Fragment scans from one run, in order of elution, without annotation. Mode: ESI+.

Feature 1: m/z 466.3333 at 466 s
294.3176:999 312.3284:236 295.3209:224 133.0865:113 466.3299:102 392.2949:89 155.0074:69 89.0587:56 448.3261:48

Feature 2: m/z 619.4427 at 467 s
619.4429:999 540.0087:229 477.9906:100 558.0195:89 475.9954:56 393.9715:51 455.9901:44 413.9790:42 415.9760:35 331.9556:28 351.9618:21 541.0098:19 457.9854:15 289.9448:14 353.9580:13 287.9496:12 395.9707:9 373.9649:9 269.9370:9 478.9889:9 333.9530:8 290.9246:8 411.9827:8 311.9493:8 291.9387:8 494.0038:8 391.9780:7 329.9575:7

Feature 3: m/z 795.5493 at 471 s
795.5482:999 607.5604:10 606.5533:8 729.9401:6

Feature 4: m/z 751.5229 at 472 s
751.5222:999 751.3747:7

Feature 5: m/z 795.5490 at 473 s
795.5488:999 501.2616:23 607.5630:11 606.5586:10 729.9276:9 355.2823:6 605.5594:5

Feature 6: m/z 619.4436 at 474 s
619.4432:999 540.0087:117 477.9926:46 558.0202:39 475.9956:25 455.9902:22 393.9738:21 413.9787:15 415.9733:12 331.9563:12 541.0109:11 289.9453:9 351.9630:9 457.9867:7 325.2019:6 559.0211:6 353.9586:5 287.9485:5

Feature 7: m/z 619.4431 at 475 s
619.4430:999 540.0082:138 477.9927:61 558.0204:54 475.9957:31 393.9729:27 455.9919:24 413.9788:18 415.9754:18 351.9627:14 331.9549:11 541.0104:10 457.9854:8 289.9448:7 291.9409:6 287.9497:6 353.9568:6 478.9850:5

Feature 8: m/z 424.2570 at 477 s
180.9903:999 152.9951:667 162.9799:390 134.9850:221 199.0013:139 181.9946:63

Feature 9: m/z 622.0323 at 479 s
622.0322:999 619.4425:210 540.0086:112 620.4474:84 477.9910:47 558.0196:39 475.9964:26 455.9893:25 393.9716:21 413.9810:15 541.0102:15 415.9743:14 331.9549:12 351.9628:11 289.9447:7

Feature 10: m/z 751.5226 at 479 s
751.5218:999

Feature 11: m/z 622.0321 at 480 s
622.0319:999 619.4426:333 620.4466:133 540.0089:121 477.9911:48 558.0197:41 475.9969:29 393.9728:27 455.9883:24 413.9789:20 415.9745:18 331.9568:15 541.0103:14 351.9624:12

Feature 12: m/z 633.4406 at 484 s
631.4203:999 260.1640:291

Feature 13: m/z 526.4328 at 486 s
133.0866:999

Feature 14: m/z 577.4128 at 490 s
397.3483:999 575.4156:619 398.3518:329 303.1862:74 399.3544:46 415.3581:41 577.4183:35

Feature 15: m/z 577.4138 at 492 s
397.3484:999 575.4161:810 398.3527:261 577.4219:69 399.3565:57 303.1870:50 415.3584:39

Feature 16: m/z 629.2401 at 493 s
629.2407:999 261.1092:247 409.1259:239 507.2015:130 410.1304:106 262.1134:55 189.0161:54 508.2135:38

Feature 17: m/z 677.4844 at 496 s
677.4850:999 631.3884:58 365.1374:55 632.4026:32 538.5240:31

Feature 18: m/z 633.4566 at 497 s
633.4575:999 631.4253:131

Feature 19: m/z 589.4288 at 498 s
589.4317:999 409.3476:396 410.3513:132 558.0156:27 411.3599:22 81.0736:19

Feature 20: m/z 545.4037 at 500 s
545.4033:999 375.1718:489 431.2347:172 319.1124:150 376.1823:97 487.3019:74 320.1147:31 432.2388:29 447.3004:27

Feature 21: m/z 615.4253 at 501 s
615.4275:999 613.3967:23

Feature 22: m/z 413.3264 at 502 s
413.3257:999 411.3616:132 121.0998:30

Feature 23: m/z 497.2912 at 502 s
497.2888:999 495.3426:86 168.0373:20 478.3364:18 495.2632:17

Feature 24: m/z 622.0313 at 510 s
622.0308:999 540.0081:115 477.9904:46 558.0182:45 393.9722:26 475.9962:26 455.9883:21 413.9789:20 541.0103:17 415.9738:16 351.9615:12 331.9530:11 289.9472:8 457.9851:8 333.9511:7 373.9651:6 353.9549:6 287.9468:6 291.9398:5

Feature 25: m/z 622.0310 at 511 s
622.0309:999 540.0087:117 477.9912:47 558.0173:44 393.9720:31 475.9955:26 455.9879:23 541.0118:18 415.9755:18 331.9532:16 413.9786:16 351.9599:10 457.9835:9 289.9446:7 287.9503:7 478.9864:7 353.9556:6 395.9678:5 269.9364:5 352.9448:5 333.9476:5

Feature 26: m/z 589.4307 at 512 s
589.4309:999 411.3647:473 412.3641:104 393.3548:65 587.3946:47 429.3739:32 413.3737:29

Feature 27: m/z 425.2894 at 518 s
425.2893:999 141.0172:45

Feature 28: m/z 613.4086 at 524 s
613.4087:999 283.2688:51

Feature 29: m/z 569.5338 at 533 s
569.5328:999 317.2494:105 567.3962:48 551.5255:37 149.1009:36 117.0735:33 566.3868:33 121.0663:32 318.2481:30 113.0792:30 147.0833:30 221.2327:27 331.2205:26 331.2956:25 117.0368:25

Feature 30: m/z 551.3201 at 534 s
551.3198:999 449.2519:113 276.1586:95 477.2425:83 549.3788:80 495.2671:67 331.2172:66 451.2614:60 258.1513:56 519.3026:51 235.1315:45 355.0638:41 236.1645:38 299.0570:37 478.2425:37

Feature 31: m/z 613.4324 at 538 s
613.4283:999 611.4115:72 308.1472:35 611.9103:34 318.1799:31 611.3451:27

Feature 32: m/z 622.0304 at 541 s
622.0306:999 540.0076:118 558.0176:45 477.9903:43 475.9954:30 393.9722:27 455.9886:20 541.0124:17 415.9738:17 413.9792:16 331.9562:11 351.9626:10 289.9414:8 353.9547:7 457.9846:6 287.9477:6 291.9403:6 269.9358:5 559.0168:5

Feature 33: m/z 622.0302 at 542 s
622.0305:999 540.0070:121 558.0165:48 477.9901:47 475.9937:30 393.9713:25 455.9902:22 415.9737:17 413.9791:17 331.9551:15 541.0092:14 351.9611:11 289.9449:9 353.9579:7 559.0195:7 457.9846:6 287.9467:6 395.9684:6 269.9362:6 373.9635:6 309.9515:5 349.9646:5 478.9925:5

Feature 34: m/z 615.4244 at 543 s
615.4249:999 613.4335:290 317.1762:83 427.3563:72

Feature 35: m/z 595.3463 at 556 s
595.3469:999 539.2842:115 540.2854:47 593.4208:42 465.2080:40 95.0836:24 350.1623:23

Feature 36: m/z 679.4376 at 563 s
679.4385:999 491.3394:105 505.3497:98 677.4379:67 423.2062:64 365.1366:48 424.2070:30

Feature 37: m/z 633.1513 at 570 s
633.1511:999 357.0679:58 223.0619:33 293.1717:32 631.4315:29 301.0577:27 358.0705:26 355.0727:24 356.0681:23 266.1387:20 299.0615:20 285.0120:17 225.0427:15 283.2645:15 335.2140:14 300.0652:14 227.0392:13 248.1271:12

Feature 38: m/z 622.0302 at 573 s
622.0305:999 540.0074:121 477.9904:50 558.0176:48 475.9940:31 393.9709:27 455.9870:24 541.0089:17 413.9785:16 415.9727:16 331.9542:13 351.9590:12 457.9849:8 559.0241:7 353.9545:7 289.9408:7 329.9581:6 287.9482:5 333.9491:5 478.9893:5

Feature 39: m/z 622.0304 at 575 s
622.0300:999 540.0067:118 477.9893:52 558.0166:46 475.9936:31 393.9714:27 455.9891:24 413.9769:21 415.9735:20 541.0109:17 331.9545:14 457.9837:10 351.9597:9 289.9434:9 478.9893:7 329.9600:6 373.9638:6 395.9687:6

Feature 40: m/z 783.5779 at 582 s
393.2985:999 413.2677:586 394.3023:207 414.2691:161

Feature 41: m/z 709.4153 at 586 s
709.4134:999 707.4038:746 707.4874:124 566.5539:123 651.3314:91 653.3450:86 580.2849:77 577.2643:75 579.2720:57 337.1039:51 706.4619:47

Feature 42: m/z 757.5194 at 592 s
757.5189:999 457.3144:117 184.0724:91 755.5730:82

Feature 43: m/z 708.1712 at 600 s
708.1706:999 705.4797:33 706.4960:26 704.6185:26 357.0755:25 287.0065:19 566.5486:19 299.0637:19 359.0520:18 337.0999:17 355.0705:15 705.6219:15 225.0619:15 361.0339:15 433.3340:14 360.0282:14

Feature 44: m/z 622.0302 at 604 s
622.0298:999 540.0070:120 477.9903:50 558.0170:42 475.9937:33 393.9710:27 455.9887:24 413.9758:17 415.9746:16 541.0087:14 331.9529:12 351.9605:11 457.9845:8 289.9425:8 559.0201:7 353.9558:6 373.9661:6 478.9913:5 287.9487:5

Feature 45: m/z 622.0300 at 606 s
622.0299:999 540.0071:115 477.9900:50 558.0178:42 475.9943:28 393.9721:25 455.9879:22 413.9780:18 415.9733:18 541.0107:16 331.9551:13 351.9605:12 289.9433:8 457.9845:7 353.9539:6 559.0197:6 395.9676:5

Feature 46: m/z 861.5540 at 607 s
471.2383:999 527.3012:997 415.1757:917 416.1811:349 528.3061:329 472.2433:307 563.2310:224 581.2374:219 619.2913:186 441.2971:160 731.4174:159 675.3514:151 637.3060:135 163.1110:132 583.3592:119 219.1748:117 732.4221:102 529.3129:89 620.2926:83 564.2307:80 149.0599:78 267.1214:59 693.3640:57 638.3063:55 582.2438:51 859.1864:45 676.3671:45 520.5150:42

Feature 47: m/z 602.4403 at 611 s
602.4404:999 600.4265:220 490.3174:170 317.1736:139 395.3687:109 491.3194:98 599.4341:73 413.3819:51 319.1786:51 488.3016:48 318.1790:37

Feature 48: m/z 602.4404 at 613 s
602.4426:999 490.3135:216 600.4220:148 317.1769:84 599.4359:63 319.1890:61 488.2925:43 395.3649:40

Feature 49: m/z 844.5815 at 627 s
844.5815:999 621.4189:55 447.3288:52

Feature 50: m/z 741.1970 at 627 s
299.0618:999 262.2539:509 359.0296:503 239.0952:318 167.0550:289 149.0452:247 415.0367:214 300.0637:205 225.0441:195 355.0724:170 281.0507:163 360.0286:159 344.9767:141 301.0590:121 285.0118:114 341.0204:106 361.0293:103 416.0403:100 429.0920:97 544.5070:90 417.0367:80 562.5202:71 280.2645:69 221.0862:66 503.1090:60 263.2568:60 147.0652:59 345.9805:57

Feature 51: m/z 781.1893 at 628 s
781.1912:999 355.0741:67 357.0690:66 299.0619:54 356.0731:47 361.0257:40 359.0302:36 223.0645:31 360.0299:29 429.0912:27 285.0087:26 225.0593:19 300.0577:18 372.1014:18 281.0508:18 286.0051:18 301.0627:18 358.0586:18 359.0641:18 287.0042:16 224.0610:15

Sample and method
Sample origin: Homo sapiens
Instrument: maXis
Study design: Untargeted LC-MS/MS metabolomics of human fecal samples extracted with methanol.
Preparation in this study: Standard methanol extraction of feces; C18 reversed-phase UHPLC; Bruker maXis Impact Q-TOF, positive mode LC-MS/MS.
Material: feces
Extract: methanol
Method: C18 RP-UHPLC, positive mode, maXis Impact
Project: DDW fecal samples
